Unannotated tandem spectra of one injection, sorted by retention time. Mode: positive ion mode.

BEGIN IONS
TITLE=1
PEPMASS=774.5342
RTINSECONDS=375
184.0728 35
266.2851 30
279.2679 27
359.2587 445
364.2608 238
581.4942 162
633.5204 204
704.5009 26
716.5569 31
722.5147 999
END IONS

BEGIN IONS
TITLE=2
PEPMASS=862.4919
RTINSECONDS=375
184.0717 154
623.5068 126
720.5554 85
721.5188 85
722.5130 93
774.5456 95
778.5243 63
778.5935 999
802.4716 94
819.4966 50
END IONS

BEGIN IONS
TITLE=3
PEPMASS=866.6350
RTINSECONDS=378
184.0723 192
725.5488 250
808.5835 999
858.6008 623
END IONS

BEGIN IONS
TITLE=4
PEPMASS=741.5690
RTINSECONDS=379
184.0734 44
313.2736 60
314.2771 49
575.5063 199
599.5035 84
600.5056 999
716.5547 199
END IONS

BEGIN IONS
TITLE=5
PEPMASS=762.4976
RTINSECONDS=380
184.0721 52
327.2909 23
577.5203 29
579.5361 999
600.5071 108
621.4883 51
719.4625 22
741.5241 64
751.5460 47
762.5076 260
END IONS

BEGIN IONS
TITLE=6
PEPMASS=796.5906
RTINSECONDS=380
184.0732 130
361.2712 52
605.5472 139
649.5188 999
790.5596 249
END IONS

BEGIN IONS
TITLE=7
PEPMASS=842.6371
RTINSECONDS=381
184.0728 113
649.5165 33
656.5679 23
657.5721 145
784.5828 999
796.5812 59
END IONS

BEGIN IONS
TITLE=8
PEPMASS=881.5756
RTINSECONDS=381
184.0732 141
656.5693 29
657.5649 193
659.5001 21
696.5101 25
783.4951 20
784.5842 999
823.6008 28
842.5876 328
881.5677 82
END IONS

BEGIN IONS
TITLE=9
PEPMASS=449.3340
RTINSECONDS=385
59.0630 999
171.1447 24
431.4249 58
449.3405 559
END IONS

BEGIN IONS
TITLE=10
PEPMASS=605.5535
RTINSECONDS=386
117.0106 405
147.1215 34
347.1820 63
575.2995 999
603.6199 35
605.5507 781
END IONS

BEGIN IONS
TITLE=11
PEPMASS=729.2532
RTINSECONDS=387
575.3042 344
605.3119 999
605.5480 241
END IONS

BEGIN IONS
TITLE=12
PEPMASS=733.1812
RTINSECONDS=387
125.0002 23
184.0728 999
185.0758 267
186.0772 95
575.3033 118
605.3141 299
605.5494 80
715.6021 28
END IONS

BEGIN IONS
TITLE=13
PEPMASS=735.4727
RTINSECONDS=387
86.0974 41
124.9999 101
184.0727 999
184.8566 77
184.9639 46
185.0746 447
479.3306 36
497.3415 65
733.2289 181
733.6127 46
END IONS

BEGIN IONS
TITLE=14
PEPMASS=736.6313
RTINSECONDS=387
86.0976 21
124.9998 55
184.0728 999
184.9612 20
185.0754 458
186.0770 232
497.3434 26
498.3433 22
734.2312 82
END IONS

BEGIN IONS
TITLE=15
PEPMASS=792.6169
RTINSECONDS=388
184.0728 299
339.2905 39
625.5177 296
651.5299 238
734.5670 999
766.5651 392
END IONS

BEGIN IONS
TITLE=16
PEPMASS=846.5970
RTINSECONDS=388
184.0723 49
631.5553 54
651.5280 107
675.5345 999
734.5680 480
766.5665 50
786.4724 87
792.5869 289
816.5508 802
846.6033 135
END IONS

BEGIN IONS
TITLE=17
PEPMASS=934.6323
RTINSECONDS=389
184.0732 236
651.5311 50
675.5338 482
734.5706 233
766.5818 18
786.4747 140
792.5869 150
816.5558 442
846.5999 184
934.6315 999
END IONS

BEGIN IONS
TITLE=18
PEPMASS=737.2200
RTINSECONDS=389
124.9996 23
184.0737 999
185.0764 302
186.0777 176
187.0805 24
731.6072 37
732.6106 992
735.2250 21
END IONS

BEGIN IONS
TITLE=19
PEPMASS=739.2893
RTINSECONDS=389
184.0737 202
185.0759 91
186.0778 72
736.5751 31
737.5806 999
END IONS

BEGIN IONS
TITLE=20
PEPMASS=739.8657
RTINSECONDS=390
184.0741 114
185.0772 54
186.0781 64
187.0812 21
736.5772 32
737.5783 999
END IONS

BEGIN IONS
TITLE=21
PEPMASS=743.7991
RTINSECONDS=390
184.0724 664
185.0753 101
601.5183 51
602.5192 765
734.5676 551
735.5690 620
736.5703 116
737.5753 999
739.5801 438
741.5767 49
END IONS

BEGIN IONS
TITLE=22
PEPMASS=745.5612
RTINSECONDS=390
184.0725 474
185.0746 46
602.5214 545
697.4755 70
734.5669 922
735.5696 440
736.5726 46
737.5776 332
739.5828 140
743.5712 999
END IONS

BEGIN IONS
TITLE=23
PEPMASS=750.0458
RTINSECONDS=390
364.2609 371
365.2646 361
385.2732 622
386.2774 999
387.2802 350
608.5107 237
609.5148 273
734.5699 498
743.5726 372
745.5841 225
END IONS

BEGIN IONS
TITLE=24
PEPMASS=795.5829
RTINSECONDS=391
146.9820 29
551.5020 86
573.4850 163
579.5320 198
697.4771 216
737.5792 35
750.5322 31
756.5521 999
778.5585 30
795.5850 76
END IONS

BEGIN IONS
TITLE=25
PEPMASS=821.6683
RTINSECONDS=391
184.0733 261
734.5690 151
763.5968 23
810.6023 999
END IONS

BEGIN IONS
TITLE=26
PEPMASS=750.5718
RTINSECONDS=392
364.2613 94
365.2656 117
366.2678 52
385.2746 165
386.2784 300
387.2811 182
608.5090 36
609.5225 999
732.5230 22
END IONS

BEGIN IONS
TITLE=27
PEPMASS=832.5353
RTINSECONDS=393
184.0734 200
185.0769 25
811.6033 999
END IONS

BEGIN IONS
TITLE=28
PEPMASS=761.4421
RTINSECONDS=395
86.0973 38
124.9997 93
184.0727 999
184.8565 71
184.9627 48
185.0746 382
496.3405 28
497.3421 40
578.5219 28
759.1625 184
END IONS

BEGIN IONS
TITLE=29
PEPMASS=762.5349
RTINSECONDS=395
124.9998 52
184.0728 999
185.0753 446
186.0771 237
760.1634 97
END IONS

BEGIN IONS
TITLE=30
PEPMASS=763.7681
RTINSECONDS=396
124.9999 24
184.0732 999
185.0762 430
186.0774 307
187.0801 40
761.1598 54
END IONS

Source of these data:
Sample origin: Mus musculus
Material: retinal tissue
Genotype: Abca1/Abcg1 double knockout, rod specific
Time: 1 year old
Title: Metabolomics Workbench ST000682 - GNPS - Retinal tissue knockout to study efflux of cholesterol (AGCA1/G1 double KO - TY and LysM cre) - part II
Tags: Metabolomics Workbench, ST000682, MS analysis
Accession: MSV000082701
